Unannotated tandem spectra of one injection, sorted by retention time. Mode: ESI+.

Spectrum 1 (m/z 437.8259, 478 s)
98.9842 100
109.1009 7
133.0867 11
133.1041 6
151.0911 6
170.0052 8
171.1435 9
177.1098 8
192.9372 8
196.9916 7
204.9531 7
227.2047 6
267.1676 5
311.2938 7
312.3008 7
419.1547 6
419.3677 11
421.3601 8

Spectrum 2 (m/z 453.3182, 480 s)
89.0574 7
98.9850 6
99.0808 8
134.0909 9
135.1172 13
165.1244 9
171.1337 8
176.9353 5
179.1742 5
223.0599 6
229.9962 5
302.0389 5
311.2910 13
323.3311 5
408.7264 8
429.4870 11
451.3034 13
453.3138 100

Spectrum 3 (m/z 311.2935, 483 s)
83.0848 4
85.1001 1
88.0635 2
88.0773 3
95.0879 3
119.0908 2
135.1173 3
142.8182 3
149.1321 2
165.1624 3
180.0670 2
189.2386 3
225.1836 2
233.2237 3
270.2800 2
287.0285 2
309.2807 3
311.2971 100

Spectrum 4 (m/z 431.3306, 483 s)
87.0481 7
98.9824 6
195.0002 9
200.9627 7
300.1012 10
311.2536 4
311.2963 100
312.2964 31
313.3059 5
388.2273 6
391.2654 4
409.2760 9
429.2927 17

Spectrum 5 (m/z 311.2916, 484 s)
87.0455 8
88.0750 6
136.1187 4
154.1580 3
175.1307 3
209.1896 5
257.0797 4
267.2708 3
270.2439 4
293.3159 5
309.2958 3
311.2932 100

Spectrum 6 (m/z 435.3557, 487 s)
98.9839 100
111.1090 9
116.9958 23
155.0031 5
166.0879 8
197.0115 7
207.1443 7
213.0052 14
222.8713 5
232.9926 12
269.1106 5
377.2221 4
433.2945 15

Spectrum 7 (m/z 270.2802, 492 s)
83.0857 11
225.1660 7
270.2809 100

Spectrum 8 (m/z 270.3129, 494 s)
100.0667 3
104.9560 6
134.0672 5
194.1607 5
211.1168 3
213.0128 4
252.2772 5
270.3152 100

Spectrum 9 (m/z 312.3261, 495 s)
144.1338 6
163.1157 4
181.1310 6
209.1173 5
209.1570 6
269.8073 4
270.2939 6
275.2308 6
310.1367 4
312.3228 100

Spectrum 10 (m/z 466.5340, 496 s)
83.0844 6
89.0600 6
90.0552 7
101.0607 6
162.0841 6
177.1085 7
199.1210 11
203.1194 6
239.1483 7
242.2803 5
293.2823 5
320.2326 9
334.7980 5
397.2103 5
406.3637 5
429.7586 8
464.2819 6
466.5377 100

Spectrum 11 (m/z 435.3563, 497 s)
98.9846 100
116.9949 7
123.1175 8
150.0516 8
197.0146 8
199.0098 11
213.0009 10
214.2555 9
247.0158 8
283.0799 9
283.2576 8
301.0479 10
311.2972 13
350.0090 6
415.0340 8
416.2419 7
419.6513 7
433.3018 46

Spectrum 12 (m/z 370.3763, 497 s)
149.0566 8
180.1768 9
219.2106 14
227.1739 6
235.1383 5
236.2397 9
257.2237 9
284.8089 7
308.2743 9
311.2975 8
342.0345 7
352.3599 100
353.3652 25
354.3516 8

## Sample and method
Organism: Homo sapiens
Mass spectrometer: maXis impact HD
This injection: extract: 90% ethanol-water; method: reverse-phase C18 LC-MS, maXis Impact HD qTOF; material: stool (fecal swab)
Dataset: American Gut Phase 1 - Metabolomics
Tags: human, stool, fecal, metabolome
Accession: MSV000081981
